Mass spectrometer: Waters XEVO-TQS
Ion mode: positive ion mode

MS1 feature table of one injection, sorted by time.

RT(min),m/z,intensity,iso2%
14.05,273.287,3.4e7,-
14.05,272.967,3.3e7,-
14.05,317.662,3.3e7,-
14.05,154.563,3.3e7,-
14.05,459.614,3.3e7,-
14.05,88.600,3.2e7,-
14.05,452.763,3.1e7,-
14.05,473.187,3.1e7,-
14.05,473.123,3.1e7,-
14.05,157.189,3.0e7,-
14.05,456.604,3.0e7,-
14.05,435.732,2.9e7,-
14.05,473.379,2.9e7,-
14.05,156.868,2.8e7,-
14.05,157.060,2.8e7,-
14.05,216.680,2.8e7,-
14.05,473.315,2.8e7,-
14.05,254.653,2.8e7,-
14.05,217.448,2.7e7,-
14.05,255.485,2.7e7,-
14.05,452.827,2.7e7,-
14.05,157.317,2.6e7,-
14.05,435.860,2.6e7,-
14.05,473.507,2.6e7,-
14.05,89.368,2.5e7,-
14.05,156.740,2.5e7,-
14.05,273.479,2.5e7,-
14.05,157.253,2.5e7,-
14.05,156.804,2.5e7,-
14.05,459.678,2.4e7,-
14.05,453.467,2.3e7,-
14.05,318.110,2.2e7,-
14.05,157.381,2.2e7,-
14.05,156.676,2.2e7,-
14.05,434.707,2.2e7,-
14.05,276.873,2.1e7,-
14.05,436.052,2.1e7,-
14.05,436.308,2.1e7,-
14.05,162.568,2.1e7,-
14.05,318.366,2.0e7,-
14.05,472.803,2.0e7,-
14.05,453.403,2.0e7,-
14.05,436.436,2.0e7,-
14.05,459.742,1.9e7,-
14.07,435.476,6.0e7,-
14.07,434.963,5.9e7,-
14.07,162.824,5.8e7,-
14.07,452.059,5.8e7,-
14.07,452.443,5.6e7,-
14.07,162.760,5.4e7,-
14.07,451.994,5.4e7,-
14.07,459.101,4.8e7,-
14.07,435.604,4.6e7,-
14.07,162.632,4.6e7,-
14.07,459.165,4.4e7,-
14.07,451.866,4.2e7,-
14.07,435.668,3.8e7,-
14.07,434.771,3.7e7,-
14.07,452.699,3.7e7,-
14.07,273.223,3.5e7,-
14.07,216.616,2.7e7,-
14.07,157.125,2.7e7,-
14.07,472.931,2.5e7,-
14.07,453.147,2.5e7,-
14.07,163.528,2.5e7,-
14.07,435.796,2.4e7,-
14.07,111.015,2.4e7,-
14.07,111.143,2.4e7,-
14.07,202.976,2.4e7,-
14.07,88.536,2.3e7,-
14.07,318.302,2.3e7,-
14.07,111.079,2.3e7,-
14.07,318.238,2.2e7,-
14.07,318.174,2.1e7,-
14.07,453.211,2.0e7,-
14.07,111.271,2.0e7,-
14.07,451.738,1.9e7,-
14.09,458.845,5.7e7,-
14.09,317.918,2.2e7,-
14.09,408.968,1.8e7,-
14.12,409.288,2.2e7,-
14.12,111.207,2.2e7,-
14.12,100.384,2.1e7,-
14.12,409.416,2.0e7,-
14.14,99.807,2.9e7,-
14.14,164.169,2.2e7,-
14.14,164.041,2.0e7,-
14.15,409.224,2.2e7,-
14.19,409.352,2.1e7,-
14.19,136.632,2.0e7,-
14.20,149.248,2.2e7,-
14.20,173.647,1.9e7,-
14.20,409.480,1.7e7,-
14.22,268.100,4.3e7,-
14.22,137.144,2.6e7,-
14.22,359.602,2.3e7,-
14.22,137.336,2.1e7,-
14.24,257.406,2.2e7,-
14.24,408.840,1.6e7,-
14.25,276.745,1.5e7,-
14.27,268.164,4.7e7,-
14.27,137.208,2.4e7,-
14.27,137.272,2.2e7,-
14.27,132.917,1.8e7,-
14.29,137.016,2.6e7,-
14.29,136.568,2.4e7,-
14.29,393.409,2.0e7,-
14.29,422.990,1.9e7,-
14.29,423.438,1.9e7,-
14.29,133.301,1.6e7,-
14.29,337.255,1.6e7,-
14.30,277.385,2.2e7,-
14.30,268.548,1.8e7,-
14.30,276.809,1.6e7,-
14.30,423.502,1.5e7,-
14.32,268.356,4.2e7,-
14.32,268.228,4.2e7,-
14.32,132.789,1.8e7,-
14.32,277.449,1.8e7,-
14.34,267.972,4.5e7,-
14.34,136.952,2.6e7,-
14.34,136.760,2.5e7,-
14.34,186.198,2.5e7,-
14.34,136.888,2.5e7,-
14.34,136.824,2.5e7,-
14.34,186.262,2.3e7,-
14.34,214.311,2.2e7,-
14.34,393.345,2.1e7,-
14.34,214.054,2.0e7,-
14.34,393.153,2.0e7,-
14.34,630.686,1.9e7,-
14.34,214.375,1.8e7,-
14.35,268.036,4.8e7,-
14.35,186.134,2.5e7,-
14.35,185.878,2.5e7,-
14.35,442.006,2.1e7,-
14.35,133.045,2.0e7,-
14.35,630.046,1.9e7,-
14.35,80.850,1.8e7,-
14.35,80.914,1.7e7,-
14.37,136.696,2.2e7,-
14.37,328.099,2.2e7,-
14.37,328.163,2.2e7,-
14.37,202.784,2.0e7,-
14.37,357.233,1.5e7,-
14.39,327.650,5.0e7,-
14.39,326.690,4.0e7,-
14.39,99.871,3.3e7,-
14.39,613.656,2.6e7,-
14.39,186.326,2.6e7,-
14.39,186.070,2.5e7,-
14.39,609.111,2.5e7,-
14.39,185.814,2.4e7,-
14.39,328.291,2.4e7,-
14.39,185.942,2.3e7,-
14.39,186.006,2.3e7,-
14.39,327.843,2.3e7,-
14.39,613.848,2.1e7,-
14.39,393.089,2.0e7,-
14.39,185.750,2.0e7,-
14.39,185.686,1.8e7,-
14.39,676.590,1.8e7,-
14.39,328.547,1.7e7,-
14.39,95.068,1.7e7,-
14.39,81.107,1.6e7,-
14.40,327.715,3.5e7,-
14.40,613.464,3.4e7,-
14.40,268.420,3.4e7,-
14.40,327.779,2.7e7,-
14.42,267.908,4.6e7,-
14.42,608.663,3.8e7,-
14.42,341.161,2.9e7,-
14.42,609.239,2.5e7,-
14.42,186.390,2.3e7,-
14.42,607.766,1.8e7,-
14.42,228.463,1.8e7,-
14.42,132.725,1.8e7,-
14.44,135.479,5.5e7,-
14.44,608.087,5.5e7,-
14.44,608.151,5.4e7,-
14.44,608.022,4.8e7,-
14.44,267.780,4.2e7,-
14.44,613.272,4.2e7,-
14.44,613.400,4.0e7,-
14.44,613.208,3.9e7,-
14.44,613.336,3.9e7,-
14.44,613.144,3.8e7,-
14.44,607.894,3.7e7,-
14.44,613.080,3.7e7,-
14.44,267.716,3.5e7,-
14.44,613.016,3.3e7,-
14.44,613.592,3.3e7,-
14.44,612.888,3.2e7,-
14.44,612.952,3.1e7,-
14.44,607.830,3.0e7,-
14.44,612.824,2.5e7,-
14.44,267.588,2.4e7,-
14.44,328.227,2.4e7,-
14.44,613.784,2.2e7,-
14.44,328.355,2.1e7,-
14.44,327.971,2.1e7,-
14.44,203.296,2.1e7,-
14.44,609.367,1.9e7,-
14.44,133.237,1.9e7,-
14.44,614.169,1.8e7,-
14.44,613.977,1.8e7,-
14.44,481.190,1.5e7,-
14.45,608.343,5.6e7,-
14.45,608.279,5.6e7,-
14.45,608.471,5.4e7,-
14.45,608.535,4.8e7,-
14.45,608.599,4.7e7,-
14.45,613.528,3.4e7,-
14.45,608.791,3.4e7,-
14.45,267.652,3.1e7,-
14.45,608.983,2.7e7,-
14.45,609.175,2.3e7,-
14.45,630.430,2.2e7,-
14.45,609.303,2.1e7,-
14.45,423.118,2.1e7,-
14.45,609.495,2.0e7,-
14.45,328.419,2.0e7,-
14.45,630.622,2.0e7,-
14.45,630.110,1.9e7,-
14.45,371.511,1.6e7,-
14.45,271.046,1.6e7,-
14.47,608.214,5.3e7,-
14.47,608.407,5.1e7,-
14.47,608.727,3.4e7,-
14.47,341.097,3.0e7,-
14.47,341.289,2.9e7,-
14.47,608.855,2.8e7,-
14.47,341.353,2.8e7,-
14.47,341.033,2.7e7,-
14.47,340.969,2.7e7,-
14.47,137.080,2.6e7,-
14.47,609.047,2.6e7,-
14.47,608.919,2.6e7,-
14.47,328.035,2.2e7,-
14.47,609.431,2.1e7,-
14.47,202.720,1.9e7,-
14.47,256.702,1.9e7,-
14.47,133.109,1.7e7,-
14.47,214.439,1.6e7,-
14.49,607.958,4.2e7,-
14.49,613.721,2.6e7,-
14.49,341.417,2.5e7,-
14.49,609.559,1.8e7,-
14.50,100.320,3.3e7,-
14.50,268.484,2.9e7,-
14.50,340.905,2.4e7,-
14.50,340.777,2.1e7,-
14.50,276.809,1.8e7,-
14.50,676.462,1.8e7,-
14.50,366.901,1.7e7,-
14.50,415.115,1.6e7,-
14.50,629.982,1.6e7,-
14.52,341.545,2.2e7,-
14.52,630.558,2.1e7,-
14.52,213.926,1.9e7,-
14.52,481.319,1.5e7,-
14.54,136.504,5.3e7,-
14.54,267.844,4.2e7,-
14.54,268.292,4.1e7,-
14.54,441.814,2.7e7,-
14.54,341.481,2.5e7,-
14.54,340.841,2.4e7,-
14.54,393.025,2.1e7,-
14.54,185.046,1.7e7,-
14.54,279.114,1.6e7,-
14.54,89.176,1.5e7,-
14.55,676.334,1.8e7,-
14.55,367.093,1.7e7,-
14.55,70.923,1.5e7,-
14.57,202.656,1.5e7,-
14.59,425.231,1.4e7,-
14.60,441.878,2.6e7,-
14.60,442.262,2.3e7,-
14.60,442.198,2.2e7,-
14.60,441.942,2.2e7,-
14.60,442.455,2.1e7,-
14.60,442.326,2.1e7,-
14.60,442.070,2.1e7,-
14.60,442.519,1.9e7,-
14.60,163.977,1.7e7,-
14.60,132.853,1.7e7,-
14.60,422.862,1.6e7,-
14.60,95.132,1.6e7,-
14.62,341.225,2.9e7,-
14.62,341.609,2.1e7,-
14.62,415.307,1.8e7,-
14.62,367.157,1.7e7,-
14.62,164.233,1.5e7,-
14.64,630.494,2.2e7,-
14.64,630.238,2.1e7,-
14.64,423.054,2.0e7,-
14.64,423.246,2.0e7,-
14.64,423.310,2.0e7,-
14.64,423.374,1.9e7,-
14.64,279.242,1.8e7,-
14.64,228.270,1.8e7,-
14.64,228.206,1.7e7,-
14.65,203.168,2.3e7,-
14.65,213.990,1.9e7,-
14.65,422.926,1.8e7,-
14.65,459.550,1.7e7,-
14.65,367.285,1.7e7,-
14.65,214.503,1.6e7,-
14.65,423.502,1.5e7,-
14.67,214.119,2.2e7,-
14.67,279.050,1.7e7,-
14.67,144.957,1.6e7,-
14.67,748.486,1.6e7,-
14.67,277.449,1.5e7,-
14.69,202.848,2.1e7,-
14.69,676.462,1.7e7,-
14.69,481.126,1.6e7,-
14.70,442.134,2.2e7,-
14.70,393.217,2.0e7,-
14.70,392.961,1.8e7,-
14.72,393.473,1.9e7,-
14.72,676.590,1.5e7,-
14.74,366.517,2.1e7,-
14.77,214.183,2.0e7,-
14.84,404.742,2.8e7,-
14.84,271.238,2.1e7,-
14.84,271.366,1.9e7,-
14.85,81.235,6.0e7,-
14.85,405.383,4.9e7,-
14.85,271.302,2.4e7,-
14.85,271.174,2.2e7,-
14.87,80.658,5.8e7,-
14.87,69.386,5.3e7,-
14.87,405.062,5.0e7,-
14.87,405.318,5.0e7,-
14.87,405.254,4.8e7,-
14.87,54.784,4.5e7,-
14.87,404.934,4.5e7,-
14.87,83.284,3.7e7,-
14.87,82.644,3.2e7,-
14.87,90.905,2.8e7,-
14.87,140.218,2.8e7,-
14.87,66.632,2.6e7,-
14.87,122.158,2.5e7,-
14.87,78.673,2.5e7,-
14.87,122.094,2.3e7,-
14.87,139.642,2.3e7,-
14.87,271.046,2.2e7,-
14.87,270.854,2.1e7,-
14.87,270.918,2.0e7,-
14.89,94.940,5.5e7,-
14.89,405.126,5.0e7,-
14.89,55.104,4.8e7,-
14.89,55.168,4.8e7,-
14.89,199.006,4.7e7,-
14.89,54.912,4.6e7,-
14.89,118.060,4.3e7,-
14.89,118.188,4.3e7,-
14.89,55.232,4.3e7,-
14.89,118.252,4.2e7,-
14.89,198.942,4.2e7,-
14.89,405.511,4.0e7,-
14.89,198.814,4.0e7,-
14.89,117.931,4.0e7,-
14.89,55.296,4.0e7,-
14.89,83.156,3.9e7,-
14.89,83.220,3.8e7,-
14.89,156.740,3.8e7,-
14.89,110.823,3.7e7,-
14.89,54.656,3.7e7,-
14.89,117.995,3.6e7,-
14.89,82.708,3.4e7,-
14.89,110.759,3.3e7,-
14.89,118.316,3.2e7,-
14.89,117.739,3.0e7,-
14.89,66.696,3.0e7,-
14.89,241.526,2.9e7,-
14.89,67.145,2.8e7,-
14.89,405.639,2.8e7,-
14.89,111.399,2.7e7,-
14.89,78.993,2.7e7,-
14.89,240.629,2.6e7,-
14.89,79.185,2.5e7,-
14.89,166.987,2.4e7,-
14.90,339.304,6.0e7,-
14.90,199.262,4.7e7,-
14.90,54.976,4.6e7,-
14.90,156.996,4.5e7,-
14.90,93.339,4.5e7,-
14.90,404.998,4.4e7,-
14.90,54.848,4.3e7,-
14.90,679.855,4.2e7,-
14.90,148.735,4.1e7,-
14.90,198.878,4.1e7,-
14.90,54.720,4.0e7,-
14.90,97.438,3.9e7,-
14.90,404.806,3.8e7,-
14.90,149.312,3.6e7,-
14.90,139.962,3.3e7,-
14.90,199.454,3.2e7,-
